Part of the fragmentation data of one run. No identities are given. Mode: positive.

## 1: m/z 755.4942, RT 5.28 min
681.419 999
755.494 951
682.424 372
541.296 327
469.275 311
737.482 203
413.208 169
542.297 124
461.358 118
639.407 113
683.423 104
583.344 93
470.277 88
669.419 85
373.104 83
597.360 82
311.247 76
611.376 75

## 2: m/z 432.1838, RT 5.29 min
396.205 999
432.183 639
398.203 322
397.209 296
169.034 120
126.012 68
182.043 66
399.206 56
360.227 50
338.161 47
168.026 35

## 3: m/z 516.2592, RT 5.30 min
434.253 999
398.275 704
436.251 622
435.257 264
400.274 213
399.279 165
480.280 113
437.255 105
516.260 87
438.249 53
362.298 44
481.283 38
401.279 37

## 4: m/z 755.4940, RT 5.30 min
681.421 999
755.492 738
682.424 322
541.297 242
469.272 187
413.207 114
737.484 114
683.425 95
597.358 70
542.301 69
639.409 59
738.483 58
470.274 56
311.248 55
461.357 54
453.204 52
583.343 50
611.377 50

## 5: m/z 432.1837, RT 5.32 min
396.206 999
432.183 620
398.203 333
397.209 259
169.035 133
182.043 71
126.011 70
360.228 62
399.207 52
338.162 50

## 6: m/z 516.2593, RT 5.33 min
434.253 999
398.275 719
436.251 619
435.257 250
400.273 193
399.279 184
437.254 112
480.281 106
516.259 73
438.249 53
362.297 46
401.276 37
482.277 36

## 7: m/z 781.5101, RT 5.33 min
781.509 999
707.435 451
567.313 410
495.289 226
708.440 194
763.499 186
413.209 160
568.317 132
609.359 126
665.423 120
666.432 105
623.379 87
487.371 87
764.504 80
637.391 77
695.436 72
315.095 71
496.291 67

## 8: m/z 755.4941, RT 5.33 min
681.420 999
755.493 779
682.423 353
541.297 280
469.274 270
737.480 150
753.479 121
311.248 117
413.211 105
597.361 98
683.427 98
639.409 94
301.078 77
738.488 77
669.416 72
542.299 66
611.376 65
583.348 62

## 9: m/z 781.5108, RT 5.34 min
781.510 999
707.437 481
567.313 410
495.291 260
708.440 207
763.501 190
413.209 179
568.317 125
665.425 118
623.379 109
609.360 107
666.432 102
637.393 89
487.372 86
301.079 77
695.435 77
764.503 74
554.304 73

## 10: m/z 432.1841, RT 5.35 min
396.206 999
432.183 653
398.203 335
397.208 295
169.035 128
126.011 72
182.044 69
399.206 55
360.228 54
338.162 42

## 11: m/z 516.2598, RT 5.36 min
398.276 999
434.255 423
436.252 306
400.274 298
399.279 245
480.280 187
362.297 120
435.257 103
401.278 79
443.306 75
341.202 71
369.236 64
437.251 49
481.286 47
482.278 46
444.306 41
363.302 31

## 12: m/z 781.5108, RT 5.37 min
781.510 999
707.436 644
567.314 378
495.289 286
708.440 259
763.500 181
413.209 151
568.317 130
609.363 101
665.425 96
623.378 92
637.395 90
496.293 89
487.372 86
666.429 84
554.304 83
301.077 80
695.436 71

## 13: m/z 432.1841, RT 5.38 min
396.206 999
432.183 579
398.203 347
397.209 279
169.034 116
182.044 87
126.011 66
338.160 53
360.226 48
399.207 47
168.027 40

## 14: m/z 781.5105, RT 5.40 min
707.436 999
781.510 989
708.440 388
567.313 314
495.289 291
763.500 183
413.209 99
568.316 97
709.444 96
764.503 96
554.305 95
301.079 94
637.391 93
496.293 82
609.361 79
665.424 77
373.103 67
679.405 66

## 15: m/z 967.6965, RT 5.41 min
967.696 999
173.133 9
115.084 5

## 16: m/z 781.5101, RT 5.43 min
781.510 999
707.436 755
708.439 332
567.312 301
495.290 246
679.404 192
763.499 176
301.078 111
554.305 105
637.395 101
568.314 97
385.177 92
764.502 87
373.103 83
680.407 80
709.442 74
609.360 72
496.292 72

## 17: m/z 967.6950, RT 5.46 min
967.695 999
173.133 10
115.085 6
965.688 5

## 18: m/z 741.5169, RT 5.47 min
311.247 999
561.450 458
325.227 404
251.186 363
312.252 226
562.454 205
738.487 179
465.353 146
229.128 115
493.386 100
257.162 98
326.232 90
252.189 73
739.496 68
109.073 65
237.206 65
233.174 54
95.056 53

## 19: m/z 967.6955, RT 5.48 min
967.696 999
965.675 11
173.132 9

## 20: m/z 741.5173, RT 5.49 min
311.248 999
561.450 586
325.228 413
251.187 410
562.453 255
312.251 233
465.353 138
738.489 106
229.128 95
326.231 94
109.073 76
252.190 71
135.092 57
121.075 53
237.206 51
739.494 50
233.175 50
95.055 49

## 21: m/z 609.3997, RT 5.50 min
607.291 999
547.269 239
548.272 103

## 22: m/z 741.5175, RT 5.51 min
311.247 999
561.450 800
251.186 500
325.227 498
562.453 352
312.250 210
326.231 111
738.487 100
252.189 90
465.353 82
223.190 79
563.458 77
109.073 74
123.090 70
167.121 65
229.128 61
135.092 61
155.084 58

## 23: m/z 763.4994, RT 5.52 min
763.499 999
495.290 107
509.269 87
311.248 33
291.181 27
510.273 27
496.295 27
312.252 18
511.284 15
251.187 10
761.702 7
760.699 6
545.454 6
563.462 5
309.231 5

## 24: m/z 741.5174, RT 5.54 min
311.247 999
561.450 881
325.228 572
251.186 518
562.454 384
312.251 209
223.189 130
326.232 116
155.084 90
252.190 87
563.456 84
109.073 68
229.127 64
465.353 57
95.056 57
233.174 57
121.075 56
135.092 55

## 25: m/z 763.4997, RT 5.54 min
763.499 999
495.290 107
509.270 94
496.294 30
291.181 29
311.247 26
510.273 25
312.252 13
511.281 11
251.187 7
760.703 7
325.226 7
473.307 7
497.301 6
563.455 6
237.206 5
601.442 5

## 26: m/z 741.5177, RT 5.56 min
311.248 999
561.450 943
325.227 530
251.187 464
562.453 399
312.251 217
155.084 171
223.189 166
326.231 116
252.191 85
563.459 83
109.073 61
141.103 59
135.092 53
95.055 53
121.074 50
123.091 49
149.109 48

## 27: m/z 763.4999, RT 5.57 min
763.499 999
495.290 105
509.270 74
291.181 35
496.293 27
510.274 21
311.247 18
312.250 9
511.279 7
251.187 6

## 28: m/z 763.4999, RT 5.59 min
763.499 999
495.290 100
509.270 69
291.181 35
496.294 32
510.273 17
311.246 11
251.185 7
601.443 6
760.694 5
497.298 5
292.184 5

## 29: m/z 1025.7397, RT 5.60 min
1025.737 999
629.274 39
630.277 18
645.268 13
173.133 12
646.272 8
607.290 7
115.085 6
1022.780 6
763.508 5
631.277 5

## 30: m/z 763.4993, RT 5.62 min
763.499 999
495.290 119
509.270 63
291.181 53
496.292 33
510.272 21
311.246 15
760.696 8
292.185 8
497.296 7
313.262 7
312.252 6
563.457 5
601.443 5

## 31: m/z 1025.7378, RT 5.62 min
1025.738 999
629.277 29
607.290 14
630.276 11
173.132 8
645.264 8
1022.799 6
1021.795 6
174.136 5

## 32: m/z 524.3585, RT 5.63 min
524.359 999
173.132 12
115.085 9
521.215 5

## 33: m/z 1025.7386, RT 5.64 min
1025.738 999
629.272 20
173.133 16
607.290 11
115.085 8
630.280 7
645.267 6

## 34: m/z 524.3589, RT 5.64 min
524.358 999
173.134 13
115.084 6
117.064 5
371.236 5

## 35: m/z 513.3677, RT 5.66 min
173.133 999
115.084 656
117.064 507
371.238 213
311.209 209
231.180 196
175.112 182
429.274 182
413.285 127
428.321 126
80.998 122
387.270 105
445.307 103
369.255 103
399.266 103
427.303 100
233.161 93
392.345 92

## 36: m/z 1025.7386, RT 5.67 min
1025.739 999
173.133 13
645.268 8
115.084 6
174.137 5

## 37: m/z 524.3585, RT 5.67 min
524.358 999
173.133 15
115.085 7

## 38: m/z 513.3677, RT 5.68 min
173.133 999
115.084 496
117.063 371
369.256 180
429.276 173
311.208 172
231.181 145
427.294 138
387.266 133
371.235 126
233.158 113
366.331 112
174.138 111
485.339 105
445.308 100
487.325 94
101.067 85
413.285 83

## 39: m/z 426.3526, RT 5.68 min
366.329 999
394.325 377
367.333 276
395.330 119
162.091 56
352.313 44
368.334 43
426.350 42
144.078 42
102.062 38

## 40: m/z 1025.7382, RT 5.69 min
1025.739 999
173.132 10
607.294 7

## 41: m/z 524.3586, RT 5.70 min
524.359 999
115.084 11
173.134 9
522.377 7

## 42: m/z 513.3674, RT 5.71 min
173.132 999
115.085 433
117.065 361
429.276 186
371.231 172
369.253 143
485.341 141
487.320 134
231.179 123
174.135 119
80.999 107
387.265 98
445.305 88
427.299 84
311.205 80
503.354 78
430.282 75
428.305 74

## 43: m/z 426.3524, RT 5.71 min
366.329 999
394.325 356
367.332 249
162.090 109
395.329 89
144.078 46
102.062 42
368.334 38

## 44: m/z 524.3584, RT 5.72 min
524.358 999
173.132 15
115.086 7

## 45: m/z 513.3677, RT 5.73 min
173.133 999
115.084 363
117.064 337
429.283 280
231.180 231
371.233 221
369.251 159
311.210 153
366.328 148
116.090 117
427.299 104
487.319 98
175.115 90
174.140 89
485.342 87
445.311 83
233.161 83
501.336 76

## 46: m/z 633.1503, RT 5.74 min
633.149 999
630.279 295
357.057 171
299.052 119
356.060 115
355.060 115
225.044 100
545.252 95
631.419 90
301.049 84
358.060 75
631.279 63
287.000 62
285.997 60
361.019 60
284.997 58
109.072 56
300.048 50

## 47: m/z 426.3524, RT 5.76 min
366.328 999
394.325 317
367.333 271
395.327 120
162.090 103
102.062 73
390.276 46
426.354 32

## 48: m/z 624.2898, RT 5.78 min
622.029 999
540.004 118
477.986 40
558.015 33

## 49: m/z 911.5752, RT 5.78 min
911.575 999
513.302 46
908.559 16
629.230 14
514.303 14
237.206 13
908.356 12
908.651 12
909.501 10
238.211 9
569.214 9
909.651 8
628.225 8
311.253 8
907.636 7
124.060 6
210.133 6
610.274 6

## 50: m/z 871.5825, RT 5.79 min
173.024 999
311.248 830
237.205 765
127.013 614
339.243 465
219.194 286
312.251 198
329.258 180
96.998 153
121.075 136
108.999 120
345.233 116
381.256 113
191.035 113
174.027 104
871.574 104
81.002 103
255.219 100

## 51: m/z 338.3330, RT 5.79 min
256.250 999
134.072 206
338.333 151
257.253 126
267.189 41
88.044 35

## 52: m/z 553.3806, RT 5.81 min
553.380 999
550.286 51
550.630 20
551.293 15
173.133 12
551.634 12
551.395 10
115.083 9
550.453 8
284.998 7
105.043 6
223.046 5

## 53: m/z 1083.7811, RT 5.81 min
1083.781 999
675.280 70
676.284 20
173.131 15
1080.851 7
1081.740 7
115.084 6
651.411 5
1079.811 5
694.455 5

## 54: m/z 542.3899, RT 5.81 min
173.133 999
115.084 415
117.065 243
231.180 204
371.229 167
369.258 157
387.262 154
174.137 138
175.113 130
487.322 122
80.997 112
445.304 93
116.087 81
157.103 81
539.358 80
540.363 78
311.209 76
485.342 73

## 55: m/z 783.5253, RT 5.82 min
783.526 999
709.453 558
569.329 381
781.511 283
497.306 267
413.210 236
710.455 185
570.330 152
765.511 145
780.527 141
667.441 132
489.389 112
625.392 101
766.516 92
498.308 83
611.375 82
697.454 77
527.282 67

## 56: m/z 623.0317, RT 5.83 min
540.005 999
623.032 984
477.985 391
558.015 328
475.989 248
393.964 206
455.984 199
413.971 159
415.967 129
331.944 117
541.007 116
351.952 84
289.932 77
457.980 65
269.924 50
353.946 50
478.984 46
333.940 45

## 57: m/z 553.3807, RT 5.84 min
553.380 999
550.287 53
173.133 19
550.626 18
551.352 15
551.291 15
551.630 7
115.085 7
522.291 6
311.210 5

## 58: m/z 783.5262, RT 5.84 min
783.525 999
709.451 632
569.328 454
781.510 344
710.455 295
497.304 294
413.208 216
765.516 165
489.388 136
667.441 125
570.332 100
373.101 92
711.460 92
766.517 91
639.409 88
780.527 86
625.390 85
498.308 82

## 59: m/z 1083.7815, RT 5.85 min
1083.781 999
675.279 29
693.461 26
173.135 18
115.085 11
676.277 8
1079.833 8
1080.834 7
694.462 7

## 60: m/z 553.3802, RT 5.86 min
553.380 999
550.286 32
173.133 16
551.352 15
551.291 12
550.628 11
115.085 8
551.627 5

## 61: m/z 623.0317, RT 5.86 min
623.031 999
540.004 891
477.985 323
558.016 291
393.964 201
475.990 177
455.984 175
413.971 131
415.965 113
331.944 100
541.008 92
351.952 76
289.930 53
457.978 50
290.915 46
329.948 41
478.983 39

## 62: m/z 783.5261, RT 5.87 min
709.452 999
783.525 933
781.509 477
710.456 369
497.305 242
569.329 233
765.514 143
711.458 107
413.209 97
393.294 92
413.260 71
667.441 66
498.309 66
639.407 64
570.332 64
625.391 63
697.452 62
527.282 61

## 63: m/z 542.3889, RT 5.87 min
173.133 999
115.084 489
117.064 286
231.179 184
371.232 172
429.276 164
174.136 125
369.254 115
427.301 109
445.308 92
387.262 90
487.319 89
540.538 88
175.113 81
485.340 79
311.211 73
233.158 69
101.069 67

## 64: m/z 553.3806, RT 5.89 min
553.380 999
551.354 20
550.288 16
173.133 13
550.627 10
551.633 6
551.295 6

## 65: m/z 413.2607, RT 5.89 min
413.260 999
301.129 561
188.996 273
170.983 93
302.134 82
319.137 23
209.057 18
123.060 18

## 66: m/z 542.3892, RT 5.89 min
173.133 999
115.084 560
117.064 311
231.179 214
371.233 180
429.278 180
174.135 159
80.998 135
369.253 135
427.297 132
311.208 123
175.111 103
485.342 102
487.319 96
445.309 91
387.262 80
233.158 64
289.226 60

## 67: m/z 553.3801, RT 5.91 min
553.380 999
550.287 18
551.354 18
173.132 17
550.627 12
551.290 9
115.085 7
551.629 5

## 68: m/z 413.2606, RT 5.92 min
413.260 999
301.130 631
188.996 258
302.132 122
190.001 69
170.987 49
109.073 39
267.069 35
411.199 32
411.270 32

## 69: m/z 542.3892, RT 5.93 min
173.133 999
115.084 544
117.065 370
369.253 197
429.276 178
231.179 146
175.113 143
371.232 138
311.208 131
174.137 130
539.361 123
487.322 102
445.312 83
485.342 83
233.161 83
427.297 79
540.364 75
387.266 63

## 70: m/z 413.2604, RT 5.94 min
413.261 999
301.131 705
188.995 292
302.133 164
170.984 138
107.059 27

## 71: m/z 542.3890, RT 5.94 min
173.133 999
115.085 493
117.064 342
174.137 172
429.278 154
175.112 153
231.179 151
539.361 140
369.253 124
371.234 123
311.209 104
80.999 98
540.365 92
485.341 90
427.300 86
540.535 82
387.265 72
487.320 70

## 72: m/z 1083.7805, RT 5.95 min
1083.781 999
173.133 17
1081.770 11
693.453 8
694.458 8
115.083 6

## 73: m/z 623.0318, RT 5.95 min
623.031 999
540.004 903
477.986 329
558.015 282
393.964 197
475.989 179
455.983 168
413.970 127
331.944 119
415.968 113
541.007 83
351.952 73
289.932 62
457.979 55
478.981 41
291.926 41
395.962 40
333.940 38

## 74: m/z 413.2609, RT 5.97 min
413.258 999
301.129 672
302.129 126
170.986 103
188.997 101
119.059 60
157.073 46

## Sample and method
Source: Moorena bouillonii
Acquired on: impact HD
This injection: setting: Solomon Islands; shrimp association: shrimp; extract: dichloromethane-methanol (2:1); material: cyanobacterial biomass
Dataset: Moorena bouillonii extracts
Tags: Cyanobacterium, Moorena bouillonii
MassIVE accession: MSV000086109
